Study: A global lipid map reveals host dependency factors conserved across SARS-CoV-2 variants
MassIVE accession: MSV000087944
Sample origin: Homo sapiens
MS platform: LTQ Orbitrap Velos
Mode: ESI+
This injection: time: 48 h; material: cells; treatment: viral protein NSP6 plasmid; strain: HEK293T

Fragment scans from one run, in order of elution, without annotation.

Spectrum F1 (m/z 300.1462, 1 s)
strong (>30%): 282.2985
medium (5-30%): 215.0146 232.2052 241.2121 265.7472 272.2979 273.6952

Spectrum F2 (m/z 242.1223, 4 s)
strong (>30%): 224.1806 225.2336
medium (5-30%): 206.1794 207.1890

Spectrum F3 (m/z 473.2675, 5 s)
strong (>30%): 262.2115 266.9516 357.0972 386.3882 390.9977 397.3030 413.0720 427.4573 429.4695 454.9812

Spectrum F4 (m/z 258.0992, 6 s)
strong (>30%): 258.0976
weak (<5%): 100.0223 125.8833 165.0688

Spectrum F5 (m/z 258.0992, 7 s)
strong (>30%): 158.1868 213.1379 217.0381 222.0576
medium (5-30%): 171.1288 230.2445

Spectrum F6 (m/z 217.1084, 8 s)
strong (>30%): 155.1584 173.1688 199.1810
medium (5-30%): 111.1474 125.1635 143.0154 175.9781 188.2395
weak (<5%): 129.0829

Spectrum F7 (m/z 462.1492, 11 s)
strong (>30%): 444.4336 445.2202
medium (5-30%): 128.0150 199.2343 377.0548 394.1268 401.3936 402.3891 429.3311 443.5331

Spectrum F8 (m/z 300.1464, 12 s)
strong (>30%): 137.1518 200.1809 240.2535 268.2292
medium (5-30%): 214.1858 222.2483 264.3147 265.2630 273.2762 281.1537

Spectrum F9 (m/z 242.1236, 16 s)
strong (>30%): 224.2842
medium (5-30%): 142.1446 164.1872 168.1864 196.1804 207.1649

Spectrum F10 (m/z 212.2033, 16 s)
strong (>30%): 124.0942 136.0899 152.1819 153.1826 178.0724 194.2090 195.2135
medium (5-30%): 127.0486 170.0781 180.2073

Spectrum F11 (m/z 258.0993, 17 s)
strong (>30%): 258.0974
weak (<5%): 117.0158 127.8886 156.1979 172.0512 209.1121

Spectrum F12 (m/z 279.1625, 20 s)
strong (>30%): 106.9617 107.9444 112.1449 113.8547 125.8918 129.9281 149.0235 194.9062 220.9711 235.1934

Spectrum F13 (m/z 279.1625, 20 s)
strong (>30%): 149.0307 205.0699
medium (5-30%): 81.0558 109.1044 163.1412 219.1117 220.2184 223.2121 233.1595 243.2577

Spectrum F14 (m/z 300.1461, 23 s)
strong (>30%): 213.2191 241.2128 258.1759 264.3216
medium (5-30%): 171.2069 199.1722 225.2244 238.2594 240.2786 277.0358

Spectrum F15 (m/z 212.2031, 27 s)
strong (>30%): 140.1653 152.1695 194.1750
medium (5-30%): 166.1415

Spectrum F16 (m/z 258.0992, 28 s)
strong (>30%): 258.0972
weak (<5%): 100.0248 106.0351 111.0936 112.1013 129.1167 150.9298 186.8527 201.0140 254.7540

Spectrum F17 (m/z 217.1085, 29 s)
strong (>30%): 199.1599
medium (5-30%): 130.0497 155.1140 173.1693 176.0797
weak (<5%): 83.1175 89.1254 111.0755 158.1161

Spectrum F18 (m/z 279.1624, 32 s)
strong (>30%): 94.0778 111.1078 130.9367 161.0978 220.9735

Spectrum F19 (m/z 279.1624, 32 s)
strong (>30%): 149.1429 205.0208 221.0350 261.2350
medium (5-30%): 139.0423 167.1742 209.1918 217.1825 223.2580 233.2725

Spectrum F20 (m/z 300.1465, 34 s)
strong (>30%): 283.3066
medium (5-30%): 161.0987 242.2481 254.1447 265.2358 281.3149
weak (<5%): 80.9739 123.1572 224.1305 243.1907

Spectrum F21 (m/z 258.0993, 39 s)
strong (>30%): 258.0971
weak (<5%): 99.9599 170.1763 172.1746 175.0782 214.0096 225.0835 240.2329

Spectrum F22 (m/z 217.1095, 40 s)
strong (>30%): 155.1389 173.1345 199.1488
medium (5-30%): 89.1261 111.0016 129.0815 158.0870
weak (<5%): 129.9603

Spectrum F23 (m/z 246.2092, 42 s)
strong (>30%): 95.0097 177.9500 228.2868 229.2612
medium (5-30%): 176.2263
weak (<5%): 188.9274

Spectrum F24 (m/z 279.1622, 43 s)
strong (>30%): 205.1108 221.1704 261.2810
medium (5-30%): 86.9649 191.1800 197.0308 209.2647 223.2013 243.1649 251.3129

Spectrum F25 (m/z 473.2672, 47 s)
strong (>30%): 179.0956 390.9514 399.2548
medium (5-30%): 119.0365 311.3020 369.3572 385.2802 416.3556 428.8817 455.3311

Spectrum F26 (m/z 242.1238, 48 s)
strong (>30%): 207.2453 224.1768 225.2549
medium (5-30%): 142.1594 182.1954 184.2117

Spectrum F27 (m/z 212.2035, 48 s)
strong (>30%): 136.1395 153.1273 178.2099 195.2518
medium (5-30%): 85.0789 124.1567 127.1508 176.1655 180.1448 194.1682

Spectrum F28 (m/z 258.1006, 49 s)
strong (>30%): 258.0976
weak (<5%): 101.9140 147.0873 183.9709 193.1829 246.1475

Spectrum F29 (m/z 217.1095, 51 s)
strong (>30%): 155.1005 173.1729 199.2224
medium (5-30%): 129.1571 158.1180

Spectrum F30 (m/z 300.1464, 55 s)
strong (>30%): 254.2323 268.2991 282.2849 283.2496
medium (5-30%): 157.0341 201.1912 211.0841 224.1160 227.2587 229.1455

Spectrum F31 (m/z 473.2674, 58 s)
strong (>30%): 193.0324 331.1791 360.2429 375.2981 391.0829 399.3366 437.7546 456.1769 464.9109
medium (5-30%): 392.1380

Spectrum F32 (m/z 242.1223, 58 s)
strong (>30%): 224.2030 225.1840
medium (5-30%): 80.9769 182.1081
weak (<5%): 85.0988 140.0910 200.1766

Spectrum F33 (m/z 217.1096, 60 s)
strong (>30%): 155.1131 173.1814 199.2500
medium (5-30%): 129.0746 142.9975 158.1352 172.0392
weak (<5%): 159.1931 185.2011

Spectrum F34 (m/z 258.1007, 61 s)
strong (>30%): 258.0977
weak (<5%): 93.9206 131.9811 186.0602 216.1469 230.1553

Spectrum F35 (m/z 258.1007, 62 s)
strong (>30%): 240.2626
medium (5-30%): 143.1017 169.2123 230.2833 241.1133
weak (<5%): 160.1393

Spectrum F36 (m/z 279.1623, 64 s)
strong (>30%): 149.1220 205.0878 239.0801 261.2593
medium (5-30%): 141.0924 166.8733 169.0850 221.1687 235.2475 237.1860

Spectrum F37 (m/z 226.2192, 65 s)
strong (>30%): 152.1400 192.2462 208.2173
medium (5-30%): 71.0748 86.9209 142.0529 154.1520 179.1952 184.2241 194.1322

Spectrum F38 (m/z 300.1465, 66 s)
strong (>30%): 111.0805 137.0637 141.1798 151.1216 187.1594 218.2162 227.2408 243.1469 258.2059
medium (5-30%): 254.3201

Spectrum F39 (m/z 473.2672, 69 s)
strong (>30%): 313.2201 369.2137 388.3741 405.6943 411.2998 413.1698 415.1669 428.3861 429.0102 455.4075

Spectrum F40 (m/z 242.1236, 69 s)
strong (>30%): 224.1998 225.2007
medium (5-30%): 123.1274 160.0629 183.1035 206.2592 207.1371
weak (<5%): 184.2079

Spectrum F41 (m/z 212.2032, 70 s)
strong (>30%): 86.0963 136.1229 178.2106 194.1784 195.2458
medium (5-30%): 123.1210 126.1239 151.1745 164.1688 180.1006

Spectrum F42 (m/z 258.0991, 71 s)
strong (>30%): 258.0974
weak (<5%): 197.0403 202.0855 227.2337 231.7895

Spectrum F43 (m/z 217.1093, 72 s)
strong (>30%): 155.1105 173.0792 199.0940
medium (5-30%): 158.0542 161.1065 176.0855 185.1169
weak (<5%): 83.0849 199.7762

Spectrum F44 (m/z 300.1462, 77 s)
strong (>30%): 242.9661 268.2657 282.2513 283.3249
medium (5-30%): 137.1592 168.0506 241.0909 254.2856 255.9157 269.3314

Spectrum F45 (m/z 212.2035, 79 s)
strong (>30%): 152.1207 179.2238 194.2073
medium (5-30%): 84.1027 123.1544 195.2392

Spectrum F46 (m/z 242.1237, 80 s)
strong (>30%): 224.2697 225.2260
medium (5-30%): 81.0887 142.1222 170.0055 206.1793
weak (<5%): 156.9727

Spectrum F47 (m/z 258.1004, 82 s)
strong (>30%): 258.0971
weak (<5%): 95.0430 100.0019 113.0781 121.0484 148.8780 164.8382 192.9218 250.1998

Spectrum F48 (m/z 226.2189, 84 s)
strong (>30%): 150.1891 155.1071 167.2110 170.1728 208.2400 209.1625
medium (5-30%): 180.1827 185.0892 191.1953 198.2080

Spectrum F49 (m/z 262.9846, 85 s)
strong (>30%): 105.0722 245.2159
medium (5-30%): 151.1912 161.1593 207.0779 217.2606
weak (<5%): 128.9130 204.1631

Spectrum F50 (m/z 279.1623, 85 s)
strong (>30%): 143.9403 145.9925 149.0238 220.9721
medium (5-30%): 94.9762 167.1284

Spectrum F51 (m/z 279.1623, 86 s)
strong (>30%): 149.0590 205.0860 219.2483 221.2152 261.2990
medium (5-30%): 95.1302 105.1430 153.0898 197.1186 244.2069

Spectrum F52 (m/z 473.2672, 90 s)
strong (>30%): 233.2195 353.1484 369.2766 391.0995 413.2726 455.3286
medium (5-30%): 280.3442 357.0325 406.9774 437.0293

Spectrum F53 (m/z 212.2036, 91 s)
strong (>30%): 94.0257 140.1570 153.0303 178.2313 195.2439
medium (5-30%): 112.1165 134.1631 154.1204 180.1994

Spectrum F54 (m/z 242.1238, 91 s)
strong (>30%): 224.1866 225.2360
medium (5-30%): 168.1818 184.2089

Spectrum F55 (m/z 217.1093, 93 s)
strong (>30%): 155.1147 173.1572 199.1232
medium (5-30%): 133.0232 158.1563
weak (<5%): 156.9774 176.0826

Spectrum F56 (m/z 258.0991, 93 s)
strong (>30%): 258.0974
weak (<5%): 103.0481 109.0698 109.0768 160.9857 172.8216

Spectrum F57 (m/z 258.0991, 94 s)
strong (>30%): 240.6770
medium (5-30%): 83.2686 103.1677 104.0750 142.3822 181.2232 230.4087 241.2948

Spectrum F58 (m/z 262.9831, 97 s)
strong (>30%): 105.0513 245.1880
medium (5-30%): 164.1865 180.9269 183.1936 217.2224 247.2742
weak (<5%): 149.1666

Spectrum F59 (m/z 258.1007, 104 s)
strong (>30%): 258.0972
weak (<5%): 100.8809 109.0387 138.0184 142.8855 151.0095 160.8900 165.0500 230.9890

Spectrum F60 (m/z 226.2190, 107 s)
strong (>30%): 193.2250
medium (5-30%): 138.1712 154.1625 170.1092

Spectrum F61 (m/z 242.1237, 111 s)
strong (>30%): 242.1218
weak (<5%): 97.9222 126.9891 134.8239 138.9360 140.0202 167.9206 184.1059 206.2259 224.1661

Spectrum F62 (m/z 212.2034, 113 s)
strong (>30%): 86.1193 140.1473 180.1765 195.2281
medium (5-30%): 152.1748 184.0161
weak (<5%): 155.1689

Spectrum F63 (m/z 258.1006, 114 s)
strong (>30%): 258.0974
weak (<5%): 125.8815 125.9469 136.9200 141.0165 141.8316 163.1067

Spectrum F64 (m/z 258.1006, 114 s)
strong (>30%): 142.1353 240.3405 241.3078
medium (5-30%): 141.1330 143.2002 190.0274 199.4120

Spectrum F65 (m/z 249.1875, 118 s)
strong (>30%): 161.1679 176.1693
medium (5-30%): 91.0678 118.1539 133.1257 175.1199 180.1725 192.9585 207.1298 230.9670

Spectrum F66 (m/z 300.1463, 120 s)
strong (>30%): 267.8536 283.2339
medium (5-30%): 169.1403 189.1971 209.2084 213.1639 214.9724 225.2664 268.8699

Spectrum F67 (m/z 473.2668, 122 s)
strong (>30%): 371.0498 385.3530 391.0754 413.1465 414.8741 417.2589 431.2886 456.3432
medium (5-30%): 251.2043 285.3186

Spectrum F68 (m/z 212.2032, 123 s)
strong (>30%): 86.1058 126.1387 179.0252
medium (5-30%): 150.1060 152.1913

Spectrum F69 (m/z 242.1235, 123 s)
strong (>30%): 224.1947 225.1660
medium (5-30%): 123.0731 196.0191 197.2112 207.0109 212.2098
weak (<5%): 142.0575 206.2242

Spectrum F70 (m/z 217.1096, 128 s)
strong (>30%): 155.1186 173.1911 199.1805
medium (5-30%): 125.1310

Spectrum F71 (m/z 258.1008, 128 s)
strong (>30%): 258.0970
weak (<5%): 112.9127 155.0389 176.1459 193.0865

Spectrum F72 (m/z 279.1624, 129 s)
strong (>30%): 149.0785 205.0536 261.1957
medium (5-30%): 137.1097 166.0756 219.2642 251.1750
weak (<5%): 95.0500 161.0566 223.0795

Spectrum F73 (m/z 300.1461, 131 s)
strong (>30%): 282.3428
medium (5-30%): 149.1428 163.1512 204.2011 222.2552 240.9189 253.1696

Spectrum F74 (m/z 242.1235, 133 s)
strong (>30%): 225.1920
medium (5-30%): 103.1185 136.0445 140.1218 223.2246
weak (<5%): 182.0546

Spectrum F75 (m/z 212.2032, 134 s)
strong (>30%): 86.0764 194.2130 195.1567
medium (5-30%): 110.1328 136.1535 138.1325 153.1764 179.1250 179.9994

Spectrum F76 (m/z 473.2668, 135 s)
strong (>30%): 186.0165 357.1625 407.3706 410.9082 413.2047 450.7756 455.2467 456.3204 458.6740 461.1358

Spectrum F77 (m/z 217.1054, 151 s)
strong (>30%): 173.0642 199.2116
medium (5-30%): 111.0875 113.0935 125.1584 129.0941 147.0938 155.1136 156.1721
weak (<5%): 99.0388

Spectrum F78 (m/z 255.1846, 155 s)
strong (>30%): 187.0658 219.1541 237.2139 238.1868
medium (5-30%): 99.1287 133.0267 138.9245 173.1572 197.1744 226.9038

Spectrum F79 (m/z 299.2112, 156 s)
strong (>30%): 198.2426
medium (5-30%): 198.9689 243.2854 253.2862 256.1585 267.1826 268.2839 281.2736 282.1992
weak (<5%): 228.2551

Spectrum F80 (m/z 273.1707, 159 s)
strong (>30%): 255.3032
medium (5-30%): 147.0632 157.1296 161.1695 165.0368 167.0633 201.1591 217.2549 227.1640 245.0298

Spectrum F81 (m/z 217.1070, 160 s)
strong (>30%): 155.0573 173.1125 199.1703
medium (5-30%): 111.1219 124.9928 128.1263 128.9762
weak (<5%): 143.1111 200.1564

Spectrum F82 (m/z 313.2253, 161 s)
strong (>30%): 169.1411 171.2049 201.1647
medium (5-30%): 199.1404 205.1895 238.2929 252.1108 268.3002 285.3369
weak (<5%): 281.3083

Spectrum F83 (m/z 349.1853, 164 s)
strong (>30%): 85.0661 149.0662 233.0989 250.9704 266.9359 288.3153 313.2242 327.2395 330.2809 331.1870

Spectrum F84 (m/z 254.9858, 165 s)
strong (>30%): 173.0151 186.9824
medium (5-30%): 237.2890
weak (<5%): 219.2531 236.2002

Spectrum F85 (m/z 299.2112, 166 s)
strong (>30%): 198.1638 281.3054
medium (5-30%): 155.0673 199.0447 200.2200 225.1026 255.1371 256.2576 267.2144 268.3206

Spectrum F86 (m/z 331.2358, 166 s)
strong (>30%): 185.1425
medium (5-30%): 199.2074 256.2680 270.2719 313.2455
weak (<5%): 165.1334 249.1978 253.0167 263.2192 299.3092

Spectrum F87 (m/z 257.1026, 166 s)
strong (>30%): 257.1007
weak (<5%): 100.9036 167.0995 172.9567 230.0147 239.1875 248.2519

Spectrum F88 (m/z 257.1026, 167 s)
strong (>30%): 183.1544 197.1951 225.1808 230.0628 239.1894
medium (5-30%): 157.1133 189.0485 203.2481 227.1331 228.9864

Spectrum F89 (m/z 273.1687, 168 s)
strong (>30%): 163.0432 255.1701
medium (5-30%): 157.1235 169.0891 175.2256 213.1735 229.0172 237.2683 246.1732 256.2559

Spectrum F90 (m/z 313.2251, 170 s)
strong (>30%): 201.2139
medium (5-30%): 91.0585 169.1411 171.1847 205.1715 252.2344 257.2272 268.3010 285.2104 296.2577

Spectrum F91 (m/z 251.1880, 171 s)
strong (>30%): 128.9541
medium (5-30%): 104.0219 117.0913 225.0501
weak (<5%): 116.1105 140.9622 162.1893 228.9010

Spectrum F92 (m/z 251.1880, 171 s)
strong (>30%): 59.0383 117.1445 128.9746 175.1763 233.2679
medium (5-30%): 57.0137 135.0471
weak (<5%): 99.0160 115.0954 162.1222

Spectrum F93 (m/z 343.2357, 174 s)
strong (>30%): 201.1106 282.2494
medium (5-30%): 199.1212
weak (<5%): 115.9988

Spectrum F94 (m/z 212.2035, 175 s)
strong (>30%): 72.0396 86.0985 140.1756 150.1253 152.1621

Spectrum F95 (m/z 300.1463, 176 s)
strong (>30%): 268.2352 282.2675 283.2415
medium (5-30%): 166.1035 175.1149 212.1274 214.1881 225.2789 228.1375 236.1952

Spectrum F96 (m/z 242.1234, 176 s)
strong (>30%): 242.1220
weak (<5%): 111.9660 137.1074 179.8956 186.7855 205.0522

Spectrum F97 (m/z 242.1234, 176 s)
strong (>30%): 225.2507
medium (5-30%): 112.0450 142.1681 177.1335 199.1811 207.1572 214.2499
weak (<5%): 136.0099 200.2447

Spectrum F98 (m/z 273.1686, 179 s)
strong (>30%): 215.1092 227.2711
medium (5-30%): 135.1141 145.1009 165.1346 217.0981 231.1161
weak (<5%): 238.1371

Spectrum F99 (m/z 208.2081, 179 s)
strong (>30%): 208.2072
weak (<5%): 114.0263 117.1056 141.8273 180.8985 195.7808

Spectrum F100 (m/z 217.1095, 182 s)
strong (>30%): 155.0719 173.1563 199.1882
medium (5-30%): 111.0724 175.1850
weak (<5%): 129.1314 142.8186
